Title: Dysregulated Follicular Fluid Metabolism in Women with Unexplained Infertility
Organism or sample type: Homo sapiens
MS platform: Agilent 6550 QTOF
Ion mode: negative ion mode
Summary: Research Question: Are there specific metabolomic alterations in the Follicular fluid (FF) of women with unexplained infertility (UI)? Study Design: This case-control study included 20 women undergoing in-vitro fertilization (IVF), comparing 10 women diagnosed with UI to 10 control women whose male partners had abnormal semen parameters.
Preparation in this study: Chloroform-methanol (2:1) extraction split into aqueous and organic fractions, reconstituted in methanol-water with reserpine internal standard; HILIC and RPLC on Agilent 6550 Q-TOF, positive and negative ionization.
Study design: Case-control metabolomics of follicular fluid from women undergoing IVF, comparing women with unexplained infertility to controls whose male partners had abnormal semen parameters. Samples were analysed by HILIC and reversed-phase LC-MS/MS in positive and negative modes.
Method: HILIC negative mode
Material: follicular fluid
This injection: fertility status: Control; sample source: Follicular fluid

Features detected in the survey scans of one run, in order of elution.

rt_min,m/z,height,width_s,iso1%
5.81,113.0244,4.3e2,20,-
5.81,121.0286,4.1e2,10,-
5.81,171.0169,3.8e2,10,-
5.83,266.9875,3.0e2,10,-
5.85,223.8382,1.1e3,78,-
5.85,256.8207,5.3e2,7,-
5.85,209.8327,3.2e2,9,-
5.88,152.9793,3.9e2,9,-
5.91,132.9915,8.1e2,8,-
5.95,167.0200,5.0e2,33,-
5.95,190.9253,4.3e2,9,-
5.95,116.9945,4.1e2,16,-
5.96,170.9877,3.8e2,10,-
5.98,257.0705,4.8e2,7,-
5.98,220.1465,4.5e2,22,-
5.98,218.9868,4.2e2,15,-
6.03,114.9890,5.2e2,26,-
6.03,265.8476,4.5e2,37,-
6.05,180.9743,6.3e2,6,-
6.05,236.1046,5.0e2,30,-
6.08,129.0541,5.4e2,28,-
6.08,220.9854,4.4e2,10,-
6.08,222.8431,3.4e2,9,-
6.08,126.9993,3.2e2,6,-
6.11,180.9888,4.5e2,10,-
6.13,130.0492,1.0e3,32,-
6.13,116.0348,8.9e2,12,-
6.13,207.1036,2.8e2,11,-
6.14,245.0892,7.8e2,9,-
6.14,217.8495,7.7e2,42,-
6.16,264.9899,4.0e2,35,-
6.18,253.8269,4.5e2,22,-
6.18,280.9873,3.5e2,9,-
6.18,138.8579,3.4e2,8,-
6.19,112.9828,8.1e2,11,-
6.19,220.8423,4.9e2,7,-
6.23,261.8118,5.0e2,26,-
6.24,113.0234,4.5e2,33,-
6.24,230.7655,3.3e2,10,-
6.28,223.8368,1.1e3,54,-
6.28,207.0988,2.8e2,12,-
6.31,184.8752,1.1e3,95,-
6.31,205.8385,7.3e2,29,-
6.31,293.1750,7.1e2,60,-
6.31,171.0187,4.5e2,23,-
6.31,204.9892,3.9e2,12,-
6.33,309.1687,1.2e3,54,-
6.33,131.0700,9.0e2,16,-
6.33,166.9246,6.5e2,30,-
6.34,176.0446,3.7e2,12,-
6.36,163.0022,6.1e2,8,-
6.38,127.0030,4.0e2,13,-
6.39,166.8316,1.2e3,75,-
6.39,645.2401,1.1e3,46,-
6.39,114.9898,4.8e2,15,-
6.39,202.8022,4.7e2,60,-
6.39,161.9467,3.7e2,13,-
6.39,123.0075,3.3e2,22,-
6.41,181.8367,5.8e2,36,-
6.41,168.9897,4.1e2,46,-
6.43,162.0185,6.2e2,47,-
6.44,643.1232,5.8e2,20,-
6.44,646.2432,4.9e2,45,-
6.44,176.0417,4.6e2,43,-
6.51,256.8189,5.0e2,15,-
6.51,222.8411,4.7e2,5,-
6.51,146.9855,4.0e2,26,-
6.51,371.9062,3.0e2,20,-
6.51,257.0713,2.9e2,12,-
6.52,162.9915,4.3e2,11,-
6.52,169.8324,2.7e2,13,-
6.54,220.8445,8.2e2,45,-
6.54,207.8352,7.0e2,23,-
6.54,116.9274,5.1e2,19,-
6.54,186.8730,3.4e2,20,-
6.56,115.0019,4.2e2,7,-
6.56,170.9876,3.5e2,16,-
6.57,163.8393,9.8e2,103,-
6.57,171.0185,4.5e2,16,-
6.57,128.9958,4.0e2,19,-
6.59,171.8318,9.0e2,46,-
6.59,194.0836,6.1e2,35,-
6.62,130.9918,6.3e2,46,-
6.62,258.8179,4.7e2,27,-
6.67,256.8215,4.6e2,19,-
6.72,644.2437,1.0e3,49,-
6.72,655.2754,8.5e2,33,-
6.72,146.9374,5.8e2,72,-
6.76,251.0920,5.8e2,55,-
6.76,125.8722,3.5e2,15,-
6.76,310.1730,3.1e2,9,-
6.77,609.2702,8.3e2,49,-
6.79,180.9860,3.9e2,8,-
6.81,130.9921,5.8e2,31,-
6.82,655.2705,5.3e2,7,-
6.84,255.2322,7.9e2,35,-
6.84,187.0969,6.5e2,28,-
6.84,627.0833,2.4e2,12,-
6.87,115.0022,4.4e2,11,-
6.87,166.9229,3.9e2,17,-
6.87,279.8569,3.6e2,13,-
6.87,247.0004,3.3e2,9,-
6.91,171.8331,9.1e2,26,-
6.91,114.9898,3.5e2,8,-
6.95,248.9630,4.7e2,8,-
6.95,197.0820,4.7e2,21,-
6.95,113.0236,3.9e2,22,-
6.95,241.8819,3.5e2,13,-
6.95,111.0075,2.8e2,7,-
6.96,655.2776,5.1e2,33,-
6.98,644.2467,6.2e2,26,-
7.00,116.9974,6.6e2,18,-
7.01,194.0824,8.2e2,38,-
7.01,283.2633,7.9e2,184,-
7.10,192.9882,5.6e2,46,-
7.14,179.8396,7.8e2,199,-
7.16,264.9903,2.8e2,12,-
7.18,146.9383,4.5e2,27,-
7.18,232.7631,3.8e2,34,-
7.19,163.0001,5.4e2,37,-
7.19,162.0186,4.7e2,12,-
7.19,343.9554,3.5e2,15,-
7.21,180.9884,6.1e2,23,-
7.23,173.0815,4.0e2,33,-
7.31,130.0548,4.0e2,14,-
7.34,277.8207,1.2e3,63,-
7.34,121.0302,3.8e2,10,-
7.36,226.9758,6.1e2,16,-
7.41,170.9878,4.9e2,17,-
7.41,114.9894,3.9e2,14,-
7.41,223.8372,3.6e2,10,-
7.41,453.0762,2.8e2,19,-
7.46,115.0014,3.8e2,17,-
7.50,163.0017,6.0e2,45,-
7.50,171.0189,4.1e2,22,-
7.50,460.9178,4.0e2,22,-
7.54,116.9957,5.8e2,19,-
7.54,351.8431,4.1e2,20,-
7.58,128.0096,3.8e2,45,-
7.60,651.3614,1.1e3,44,45
7.60,168.9888,3.8e2,43,-
7.63,250.9652,5.0e2,52,-
7.66,114.9871,5.0e2,21,-
7.70,133.0139,9.7e2,23,-
7.74,130.9916,5.4e2,68,-
7.78,165.8345,4.2e2,18,-
7.82,187.0969,7.9e2,25,-
7.82,583.2543,5.1e2,54,-
7.85,130.0561,5.6e2,79,-
7.89,599.3718,5.9e2,35,-
7.89,178.9790,5.1e2,38,-
7.89,250.9605,3.8e2,16,-
7.89,166.9961,3.7e2,27,-
7.96,364.9376,7.5e2,63,-
7.96,521.9126,6.1e2,53,-
7.96,114.9896,5.9e2,22,-
7.96,181.8370,5.6e2,35,-
7.96,400.9089,4.0e2,14,-
7.96,324.8681,3.4e2,19,-
7.96,711.3647,2.6e2,16,-
8.01,152.9774,6.4e2,82,-
8.01,245.0926,4.8e2,25,-
8.01,207.1020,4.7e2,67,-
8.04,242.9879,3.0e2,12,-
8.08,255.0858,7.7e2,24,-
8.08,662.3947,5.2e2,48,-
8.12,394.8880,4.3e2,29,-
8.14,343.9908,1.0e3,37,-
8.14,264.9339,5.8e2,63,-
8.14,644.8499,5.1e2,51,-
8.14,176.0443,4.1e2,29,-
8.14,265.0295,3.7e2,50,-
8.18,132.9954,8.8e2,46,-
8.18,379.9213,7.8e2,49,-
8.22,189.0396,7.9e2,29,-
8.22,379.9152,5.9e2,20,-
8.22,786.8396,5.4e2,54,-
8.22,192.9860,5.3e2,23,-
8.22,634.8504,3.9e2,17,-
8.26,363.9411,8.3e2,49,-
8.26,656.8830,8.0e2,72,-
8.26,634.8879,4.7e2,28,-
8.26,172.0351,4.5e2,15,-
8.29,180.9884,7.1e2,16,-
8.29,146.9362,4.1e2,36,-
8.29,125.0235,3.5e2,39,-
8.40,170.9436,6.9e2,70,-
8.40,255.2324,6.1e2,23,-
8.44,166.8315,1.1e3,86,-
8.44,242.9436,4.2e2,45,-
8.44,442.8911,3.7e2,12,-
8.48,180.9719,1.0e3,35,-
8.48,284.9298,5.4e2,55,-
8.48,176.9979,4.2e2,32,-
8.48,177.0200,4.1e2,23,-
8.51,146.9854,3.9e2,11,-
8.56,181.8372,4.4e2,14,-
8.56,234.7605,3.2e2,23,-
8.63,114.9883,7.0e2,41,-
8.63,200.8009,4.6e2,15,-
